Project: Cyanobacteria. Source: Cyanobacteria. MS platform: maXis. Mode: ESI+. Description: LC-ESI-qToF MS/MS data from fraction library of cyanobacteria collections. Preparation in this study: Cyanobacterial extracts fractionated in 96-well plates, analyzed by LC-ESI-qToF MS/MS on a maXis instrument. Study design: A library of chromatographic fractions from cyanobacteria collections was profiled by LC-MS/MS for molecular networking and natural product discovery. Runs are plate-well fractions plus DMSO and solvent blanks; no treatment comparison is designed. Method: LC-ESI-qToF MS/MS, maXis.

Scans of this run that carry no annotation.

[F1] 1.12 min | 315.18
(315.23 100);(240.98 20);(313.21 18);(233.09 10);(238.90 10);(235.13 10);(248.44 10);(258.95 9);(168.32 9);(234.95 9);(256.96 9);(238.93 9);(299.20 8);(178.94 8);(235.97 8);(257.95 8);(196.96 8);(204.06 8)

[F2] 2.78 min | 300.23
(300.28 100);(257.25 37);(162.97 25);(281.25 21);(239.24 18);(220.93 18);(219.10 15);(238.13 13);(259.00 12);(179.98 12);(189.06 12);(223.13 12);(50.26 12);(285.12 11);(297.05 11);(148.98 11);(222.94 11);(246.93 11)

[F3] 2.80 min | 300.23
(300.28 100);(140.14 19);(220.94 7);(240.99 6);(162.97 5);(171.64 5);(141.17 5);(257.24 5);(263.73 5);(234.04 4);(291.76 4);(140.23 4);(197.99 4);(282.25 4);(166.03 4);(201.05 4);(215.99 4);(275.20 4)

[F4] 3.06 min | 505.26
(505.33 100);(505.24 19);(257.41 13);(294.94 12);(453.01 11);(412.12 10);(489.16 10);(502.29 9);(271.13 9);(323.03 9);(419.89 9);(433.87 9);(349.10 9);(362.69 8);(261.11 8);(365.95 8);(490.30 8);(251.20 8)

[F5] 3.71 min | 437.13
(437.19 100);(215.14 9);(199.55 9);(358.01 8);(261.01 7);(288.93 7);(311.18 7);(415.89 7);(375.13 7);(253.19 7);(358.04 7);(398.23 7);(297.26 6);(380.68 6);(401.92 6);(435.28 6);(416.01 6);(434.28 6)

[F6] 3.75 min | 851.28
(437.19 100);(438.20 30);(439.20 13);(434.29 12);(746.79 10);(533.24 9);(463.91 8);(487.18 8);(179.02 8);(645.15 7);(436.87 7);(434.98 7);(440.22 7);(414.14 6);(437.11 6);(261.11 6);(623.24 6);(288.92 6)

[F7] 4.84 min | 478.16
(478.23 100);(362.89 9);(448.92 7);(164.04 7);(478.56 7);(386.90 6);(304.93 6);(428.84 6);(476.23 6);(359.19 5);(407.92 5);(399.21 5);(406.01 5);(448.31 5);(338.93 5);(212.99 5);(295.02 5);(288.93 5)

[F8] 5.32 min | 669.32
(669.42 100);(534.85 9);(505.01 7);(184.11 7);(271.00 7);(439.25 7);(251.13 6);(501.88 6);(571.30 6);(430.80 6);(555.80 6);(296.17 6);(407.91 6);(269.96 6);(518.93 6);(654.26 6);(390.80 5);(546.99 5)

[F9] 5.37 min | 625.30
(625.39 100);(186.14 8);(301.21 6);(550.13 6);(487.11 6);(302.18 6);(335.02 6);(358.15 6);(223.06 5);(555.48 5);(199.10 5);(482.22 5);(625.31 5);(343.23 5);(622.43 4);(621.41 3)

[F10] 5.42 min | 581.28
(581.37 100);(578.41 9);(141.09 6);(519.49 6);(579.36 6);(128.95 6);(402.51 6);(471.15 5);(155.07 5);(200.10 5);(235.20 5);(171.07 5);(262.10 5);(364.14 5);(369.00 5);(398.88 5);(301.17 4);(199.10 4)

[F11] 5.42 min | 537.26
(537.34 100);(279.19 45);(142.92 9);(230.12 8);(127.04 8);(475.82 8);(174.03 8);(537.55 7);(404.91 7);(433.06 7);(520.31 7);(280.20 7);(404.70 6);(509.06 6);(404.07 6);(445.12 6);(247.15 6);(344.12 5)

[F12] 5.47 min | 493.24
(493.31 100);(155.07 7);(448.75 6);(288.92 6);(262.21 6);(171.07 5);(296.95 5);(270.98 5);(222.95 5);(412.23 5);(215.10 5);(381.20 5);(455.29 5);(490.31 5);(161.01 5);(491.25 5);(413.20 4);(142.06 4)

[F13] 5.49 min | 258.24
(258.28 100);(239.15 10);(207.17 9);(189.16 9);(240.27 9);(119.09 8);(256.26 7);(197.98 6);(120.09 6);(151.10 6);(236.94 6);(141.09 5);(162.97 5);(137.09 5);(258.14 5);(258.19 5);(178.99 5);(223.08 5)

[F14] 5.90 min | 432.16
(432.23 100);(226.95 8);(430.32 7);(249.11 5);(430.24 5);(317.22 5);(120.09 5);(406.17 5);(192.10 5);(142.94 4);(157.08 4);(294.93 4);(295.95 4);(348.26 4);(354.04 4);(327.11 4);(197.91 4);(313.38 4)

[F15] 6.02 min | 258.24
(258.28 100);(256.30 37);(236.94 6);(153.64 6);(228.57 6);(234.74 6);(164.51 5);(187.58 5);(192.94 5);(198.94 5);(192.99 5);(258.10 5);(144.00 5);(220.94 5);(240.06 5);(256.24 4);(241.02 4);(258.35 4)

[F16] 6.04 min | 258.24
(258.28 100);(256.30 47);(256.26 11);(258.22 10);(258.32 10);(211.14 8);(257.90 7);(63.66 7);(179.14 7);(234.94 7);(215.20 6);(189.17 6);(120.84 6);(123.12 6);(131.54 6);(233.10 6);(195.12 5)

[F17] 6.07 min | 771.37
(771.48 100);(226.95 21);(299.19 13);(362.94 10);(656.83 10);(291.23 9);(634.77 9);(455.27 9);(673.78 8);(687.28 8);(703.46 8);(306.12 8);(735.63 8);(288.92 8);(308.96 8);(663.89 8);(747.44 8);(568.84 8)

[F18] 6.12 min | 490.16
(490.23 100);(487.32 4);(488.30 4);(356.91 3);(401.17 3);(443.66 3);(435.11 3);(490.32 3);(488.27 3);(438.21 2);(177.05 2);(185.14 2);(403.07 2);(422.19 2);(484.85 2);(445.35 2);(330.68 2);(151.04 2)

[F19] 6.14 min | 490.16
(490.23 100);(288.92 6);(490.32 4);(117.10 3);(182.00 3);(472.31 3);(425.19 3);(368.28 3);(448.15 2);(419.88 2);(275.86 2);(487.32 2);(401.18 2);(289.93 2);(488.31 2);(490.37 2);(305.78 2);(434.84 2)

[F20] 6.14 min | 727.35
(727.46 100);(664.29 6);(653.72 6);(317.20 5);(107.08 5);(390.18 5);(604.89 5);(243.94 5);(269.96 5);(480.00 5);(257.15 5);(362.93 5);(396.80 5);(305.91 4);(475.09 4);(518.80 4);(725.31 4);(611.02 4)

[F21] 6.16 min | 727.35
(727.46 100);(723.51 7);(133.09 3);(404.63 3);(681.78 3);(309.19 3);(469.93 3);(641.35 3);(684.48 3);(139.08 3);(183.12 3);(394.10 3);(647.84 3);(607.92 3);(288.91 3);(588.88 3);(701.93 3);(724.51 3)

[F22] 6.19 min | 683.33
(683.43 100);(419.18 4);(636.86 3);(570.78 3);(602.89 3);(680.36 3);(111.04 3);(679.48 3);(326.90 3);(669.29 3);(543.44 3);(438.26 2);(597.32 2);(126.25 2);(265.96 2);(420.21 2);(657.95 2);(243.94 2)

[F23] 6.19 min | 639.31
(639.41 100);(418.89 9);(637.58 8);(133.09 7);(243.12 7);(251.14 7);(313.22 7);(257.15 6);(308.16 6);(351.83 6);(553.30 6);(577.88 6);(639.60 6);(245.11 6);(375.92 6);(505.89 6);(637.37 6);(305.17 6)

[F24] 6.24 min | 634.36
(634.45 100);(617.43 23);(618.43 19);(430.91 17);(226.96 17);(311.21 12);(634.27 12);(135.10 12);(396.21 11);(498.90 11);(453.20 11);(553.32 11);(342.93 10);(576.84 10);(614.35 10);(133.08 10);(301.15 10);(590.86 10)

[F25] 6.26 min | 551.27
(551.35 100);(201.17 10);(288.92 9);(485.29 9);(199.09 8);(425.21 8);(479.28 8);(170.09 7);(273.15 7);(534.88 6);(358.14 6);(422.13 6);(268.00 6);(505.11 6);(515.24 6);(524.22 6);(201.07 5);(531.38 5)

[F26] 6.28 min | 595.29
(595.38 100);(509.27 4);(592.43 2);(549.20 2);(463.93 2);(427.52 2);(593.32 2);(283.97 2);(459.06 2);(460.87 2);(551.33 2);(594.92 2);(150.10 2);(469.24 2);(507.18 2);(226.95 2);(476.90 2);(592.21 2)

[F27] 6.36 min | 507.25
(507.33 100);(421.22 6);(504.25 4);(164.10 4);(171.06 4);(158.55 3);(465.84 3);(507.63 3);(243.12 3);(325.12 2);(382.20 2);(102.80 2);(243.05 2);(47.10 2);(335.94 2);(450.28 2);(503.34 2);(225.12 2)

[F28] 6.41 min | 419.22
(419.28 100);(419.18 14);(329.19 8);(69.73 7);(341.21 7);(263.93 7);(381.31 7);(133.09 6);(355.01 6);(121.11 6);(357.20 6);(364.84 6);(417.16 6);(417.26 6);(305.93 6);(242.92 6);(313.21 6);(293.14 6)

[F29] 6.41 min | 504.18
(504.25 100);(502.38 38);(485.34 32);(504.32 25);(191.19 21);(359.21 20);(224.91 17);(232.98 16);(141.05 16);(495.72 16);(504.39 16);(171.07 15);(485.80 15);(348.98 14);(459.19 14);(335.25 13);(486.33 13);(244.91 13)

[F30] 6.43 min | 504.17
(504.25 100);(360.68 36);(445.22 36);(390.00 29);(147.08 28);(270.99 26);(320.88 26);(444.24 26);(262.12 25);(49.06 24);(254.64 23);(419.97 23);(259.11 22);(418.67 22);(498.67 22);(504.33 21);(133.09 20);(451.11 19)

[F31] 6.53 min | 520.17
(520.24 100);(480.72 11);(288.05 10);(483.21 9);(337.24 9);(194.95 9);(382.93 9);(356.09 8);(440.20 8);(320.25 8);(407.84 8);(275.32 7);(229.07 7);(303.14 7);(520.50 7);(241.14 7);(455.22 7);(393.17 6)

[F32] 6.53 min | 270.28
(270.32 100);(181.04 7);(189.47 7);(194.95 7);(168.74 6);(247.12 6);(132.99 6);(182.09 5);(270.27 5);(187.06 5);(268.21 5);(205.20 5);(211.03 5);(255.21 5);(255.16 5)

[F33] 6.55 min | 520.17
(520.24 100);(436.43 4);(296.41 4);(518.39 3);(477.54 3);(165.06 3);(267.13 3);(381.34 3);(460.24 3);(431.25 3);(387.99 2);(463.09 2);(485.28 2);(177.12 2);(226.95 2);(334.56 2);(334.24 2);(267.16 2)

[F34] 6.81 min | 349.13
(349.18 100);(186.17 7);(347.22 7);(307.16 7);(349.09 7);(282.90 6);(197.20 6);(290.89 6);(349.23 6);(123.96 6);(256.87 6);(263.15 6);(300.92 6);(329.21 6);(289.18 6);(220.14 6);(151.10 6);(190.17 6)

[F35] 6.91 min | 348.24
(348.29 100);(191.43 4);(348.14 4);(301.06 4);(346.26 4);(93.28 4);(243.22 4);(140.96 3);(262.93 3);(318.93 3);(347.89 3);(261.15 3);(273.11 3);(77.80 3);(123.09 3);(181.16 3);(153.07 3);(290.89 3)

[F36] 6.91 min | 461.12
(356.12 100);(357.12 28);(339.13 9);(461.19 7);(379.16 7);(195.12 7);(400.99 7);(357.85 7);(280.94 7);(459.26 6);(461.30 6);(247.20 6);(220.98 6);(359.11 6);(461.41 6);(326.89 6);(219.97 5);(399.88 5)

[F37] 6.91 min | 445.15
(340.14 100);(341.14 28);(342.15 18);(359.14 13);(340.18 12);(445.21 12);(228.96 11);(341.72 10);(217.19 10);(362.19 9);(383.15 8);(279.10 8);(325.16 8);(357.21 8);(357.08 8);(425.20 8);(240.11 8);(172.03 8)

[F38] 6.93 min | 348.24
(348.29 100);(237.02 2);(255.33 2);(263.95 2);(236.38 2);(329.33 2);(248.90 2);(207.11 2);(233.91 2);(204.39 2);(154.61 2);(250.26 2);(329.26 2);(217.15 2);(348.19 2);(183.07 2);(206.87 2);(273.09 2)

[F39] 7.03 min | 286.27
(286.31 100);(284.33 13);(220.93 4);(284.29 3);(268.30 3);(152.65 2);(203.97 2);(267.21 2);(225.16 2);(273.55 2);(144.10 2);(171.88 2);(260.50 2);(286.05 2);(207.20 2);(217.11 2);(286.08 2);(247.08 2)

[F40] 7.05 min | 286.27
(286.31 100);(284.33 11);(284.29 5);(231.18 3);(181.00 3);(245.83 3);(160.14 3);(183.11 3);(268.30 2);(133.97 2);(173.98 2);(217.10 2);(266.92 2);(286.06 2);(109.10 2);(207.19 2);(248.26 2);(157.09 2)

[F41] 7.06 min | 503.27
(503.34 100);(501.25 6);(484.40 5);(176.03 5);(232.91 5);(267.07 5);(458.50 5);(161.14 5);(451.23 4);(225.11 4);(208.11 4);(171.01 4);(333.24 4);(437.23 4);(234.10 4);(353.21 4);(501.29 4);(211.15 4)

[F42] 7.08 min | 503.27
(503.35 100);(501.25 11);(441.23 8);(413.22 3);(503.28 3);(375.28 3);(333.24 3);(317.15 3);(311.21 2);(408.19 2);(433.74 2);(501.35 2);(149.07 2);(501.31 2);(374.27 2);(459.94 2);(197.03 2);(456.84 2)

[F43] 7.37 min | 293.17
(293.21 100);(160.13 19);(161.14 15);(293.24 15);(158.96 10);(273.22 10);(293.18 10);(291.20 9);(140.11 7);(191.36 7);(238.70 6);(149.02 6);(291.23 6);(226.96 6);(53.88 5);(143.05 5);(291.27 5);(275.20 5)

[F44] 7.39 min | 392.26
(392.31 100);(221.18 35);(250.18 25);(374.31 12);(390.26 8);(222.18 7);(178.12 7);(236.16 7);(276.19 7);(251.18 6);(136.08 6);(375.31 6);(138.05 6);(290.21 6);(304.23 5);(180.10 5);(192.14 5);(238.18 5)

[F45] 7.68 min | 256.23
(256.26 100);(97.09 3);(158.16 3);(212.14 3);(146.07 3);(187.07 3);(133.09 3);(194.99 3);(194.34 3);(165.94 3);(145.11 2);(177.16 2);(220.61 2);(189.76 2);(214.93 2);(240.26 2);(247.02 2);(239.16 2)

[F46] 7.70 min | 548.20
(548.27 100);(317.50 6);(370.88 5);(164.08 5);(464.84 5);(132.99 5);(470.23 5);(200.95 5);(514.41 4);(140.07 4);(545.40 4);(463.28 4);(177.11 4);(405.88 4);(158.97 4);(309.20 4);(361.12 4);(393.22 4)

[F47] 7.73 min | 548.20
(548.28 100);(529.37 4);(274.12 3);(394.25 3);(128.96 3);(529.49 3);(288.08 3);(546.56 3);(158.97 3);(414.90 3);(215.09 3);(472.50 3);(545.29 3);(213.98 3);(527.96 3);(461.89 2);(545.37 2);(226.96 2)

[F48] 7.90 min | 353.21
(353.27 100);(353.19 11);(353.15 11);(313.29 9);(315.02 8);(268.31 7);(101.69 7);(335.22 7);(170.93 7);(311.24 7);(338.16 7);(229.20 7);(215.08 7);(226.66 7);(275.90 7);(315.52 6);(244.13 6);(311.16 6)

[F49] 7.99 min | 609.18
(609.27 100);(531.24 14);(534.28 11);(591.26 11);(559.23 10);(476.21 9);(477.23 9);(336.93 9);(609.39 9);(486.23 8);(380.73 8);(454.23 8);(371.97 8);(463.24 8);(592.29 8);(550.26 8);(499.21 7);(412.21 7)

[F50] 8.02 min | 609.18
(609.27 100);(550.26 18);(591.28 14);(531.24 13);(521.25 12);(463.21 11);(565.27 11);(559.23 11);(417.24 11);(421.24 11);(489.24 10);(135.00 9);(185.98 9);(237.14 9);(475.95 9);(476.22 8);(532.21 8);(318.15 8)

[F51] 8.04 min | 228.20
(228.23 100);(186.96 10);(210.22 5);(158.96 5);(95.09 3);(203.14 3);(228.07 3);(126.13 3);(145.93 3);(97.11 3);(205.97 3);(180.15 3);(188.09 3);(163.94 3);(118.97 3);(128.95 3);(181.95 3);(228.19 3)

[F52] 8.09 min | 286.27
(286.31 100);(284.30 16);(284.34 10);(168.15 10);(268.29 9);(243.19 7);(142.01 6);(243.24 6);(284.19 5);(225.17 5);(284.16 5);(100.08 5);(286.27 5);(135.12 5);(209.08 5);(261.99 5);(220.94 4)

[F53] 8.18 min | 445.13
(445.19 100);(443.29 16);(443.21 10);(327.71 8);(445.07 8);(424.28 7);(297.63 7);(289.21 6);(103.04 6);(241.18 6);(442.30 6);(303.07 6);(309.20 5);(367.67 5);(106.97 5);(242.92 5);(445.40 5);(217.32 5)

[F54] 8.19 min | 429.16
(429.22 100);(226.95 10);(158.96 6);(426.23 4);(429.32 4);(232.61 4);(427.25 4);(427.30 4);(161.13 3);(259.78 3);(341.12 3);(362.68 3);(325.97 3);(396.64 3);(226.12 3);(105.07 3);(386.20 3)

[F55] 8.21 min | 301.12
(301.16 100);(223.11 70);(224.11 18);(105.07 13);(208.09 13);(145.07 12);(299.35 10);(117.07 9);(165.07 7);(258.28 7);(204.87 7);(285.09 7);(184.89 7);(180.09 6);(229.03 6);(225.12 6);(95.09 6);(113.97 6)

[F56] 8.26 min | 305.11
(305.16 100);(303.10 10);(305.25 10);(303.13 8);(144.01 7);(295.15 7);(280.57 6);(153.33 6);(149.10 5);(283.91 5);(305.20 5);(305.31 5);(212.64 5);(285.89 5)

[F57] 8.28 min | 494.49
(494.57 100);(288.92 24);(355.12 23);(429.20 12);(356.11 11);(492.30 11);(226.95 10);(492.80 9);(469.21 9);(298.23 8);(463.78 8);(270.32 8);(369.05 8);(460.30 8);(197.13 8);(179.14 8);(166.08 7);(180.09 7)

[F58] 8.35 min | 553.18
(553.25 100);(551.35 28);(419.18 8);(288.92 7);(520.81 6);(550.32 6);(91.06 6);(199.14 6);(550.63 6);(486.18 5);(533.70 5);(133.98 5);(484.81 5);(466.46 5);(495.20 5);(314.82 5);(537.05 5);(379.21 4)

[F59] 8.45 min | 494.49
(494.56 100);(288.92 10);(323.73 10);(204.92 9);(226.96 8);(294.94 8);(356.91 8);(424.89 8);(133.08 7);(492.30 7);(430.92 7);(437.23 7);(454.34 7);(439.24 7);(177.11 7);(272.32 7);(331.17 7);(492.54 7)

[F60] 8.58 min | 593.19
(593.28 100);(533.25 23);(314.81 13);(288.93 12);(320.87 12);(507.22 12);(534.26 12);(565.25 12);(549.24 11);(173.09 11);(328.95 11);(591.43 11);(432.19 11);(477.26 11);(349.19 10);(142.06 10);(203.10 10);(525.29 10)

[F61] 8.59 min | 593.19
(593.28 100);(533.25 23);(534.25 8);(505.21 7);(591.49 7);(593.36 7);(506.23 6);(460.22 5);(527.38 5);(565.30 5);(316.63 5);(418.23 4);(535.25 4);(158.96 4);(221.91 4);(591.42 4);(579.38 4);(210.12 4)

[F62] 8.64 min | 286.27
(286.31 100);(284.28 8);(284.33 7);(127.15 6);(268.31 5);(242.24 5);(286.04 5);(189.09 5);(286.21 5);(209.19 5);(224.14 5);(267.01 5);(156.10 5);(147.98 4);(207.06 4);(220.93 4);(272.26 4);(207.88 4)

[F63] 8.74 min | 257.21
(257.25 100);(257.10 51);(201.18 9);(101.06 8);(112.12 7);(255.14 7);(163.15 7);(137.97 7);(195.18 7);(211.14 7);(133.09 7);(111.12 7);(167.14 7);(56.75 6);(131.11 6);(157.13 6);(159.14 6);(215.20 6)

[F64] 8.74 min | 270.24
(270.28 100);(127.14 8);(182.09 7);(253.19 6);(205.09 6);(252.21 6);(142.13 5);(210.08 5);(268.22 5);(213.12 5);(94.57 5);(246.45 4);(270.20 4)

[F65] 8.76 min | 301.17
(301.21 100);(301.13 23);(258.25 19);(240.24 13);(257.25 12);(259.26 11);(120.97 8);(283.18 6);(258.48 6);(281.24 5);(124.12 5);(166.16 5);(95.09 5);(180.18 5);(299.13 5);(301.08 5);(228.23 5);(197.11 5)

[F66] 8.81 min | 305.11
(305.16 100);(303.11 12);(139.08 10);(224.14 8);(299.96 8);(305.21 7);(149.03 7);(109.10 6);(238.95 6);(133.10 6);(303.15 6);(170.10 6);(300.37 6);(305.27 6)

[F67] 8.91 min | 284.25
(284.30 100);(247.24 3);(74.28 2);(269.32 2);(228.95 2);(106.51 2);(123.10 2);(219.37 2);(248.24 2);(109.10 2);(177.11 2);(234.53 2);(255.11 2);(260.08 2);(266.11 2);(282.10 2);(264.41 2);(98.18 2)

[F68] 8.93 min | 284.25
(284.29 100);(130.13 4);(200.22 4);(284.22 4);(193.20 3);(253.42 3);(261.90 3);(222.70 3);(251.24 3);(144.13 3);(129.10 3);(135.11 3);(264.09 3);(265.26 3);(247.24 3);(167.14 2);(231.68 2);(282.18 2)

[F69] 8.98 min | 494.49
(494.57 100);(288.92 13);(463.78 10);(492.24 10);(289.92 9);(491.29 9);(437.24 9);(492.56 8);(202.10 7);(109.10 6);(294.94 6);(271.32 6);(492.34 6);(288.39 6);(226.96 5);(221.14 5);(229.14 5);(454.22 5)

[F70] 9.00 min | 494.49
(494.56 100);(226.95 22);(492.30 8);(133.09 7);(494.28 7);(270.31 7);(463.27 7);(288.92 7);(419.83 6);(422.86 6);(294.94 5);(145.91 5);(275.10 5);(425.91 5);(494.83 5);(219.13 5);(347.18 5);(201.13 5)

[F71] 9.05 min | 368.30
(336.33 100);(368.35 90);(337.33 19);(109.10 11);(199.20 10);(210.88 10);(226.22 10);(352.31 10);(204.99 9);(227.48 9);(65.33 9);(302.80 9);(142.08 9);(266.25 9);(300.30 8);(157.15 8);(203.85 8);(240.23 8)

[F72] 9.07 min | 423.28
(423.34 100);(423.24 18);(288.92 17);(329.19 10);(245.19 10);(355.19 9);(321.17 8);(353.87 8);(351.62 8);(246.89 8);(290.93 8);(311.09 8);(401.16 8);(168.99 7);(238.95 7);(422.93 7);(268.96 7);(287.88 7)

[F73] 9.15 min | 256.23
(256.26 100);(238.25 3);(254.34 3);(125.97 3);(135.01 2);(256.57 2);(174.94 2);(202.95 2);(95.00 2);(223.16 2);(225.14 2);(216.00 2);(192.54 2);(215.87 2);(252.14 2);(180.14 2);(189.09 2);(61.25 2)

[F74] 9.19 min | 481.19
(481.26 100);(242.29 13);(412.24 12);(236.22 12);(446.80 11);(338.66 10);(210.05 10);(414.28 10);(441.31 10);(463.41 9);(168.06 8);(390.23 8);(410.96 8);(479.54 8);(443.27 8);(445.41 8);(479.29 8);(127.15 8)
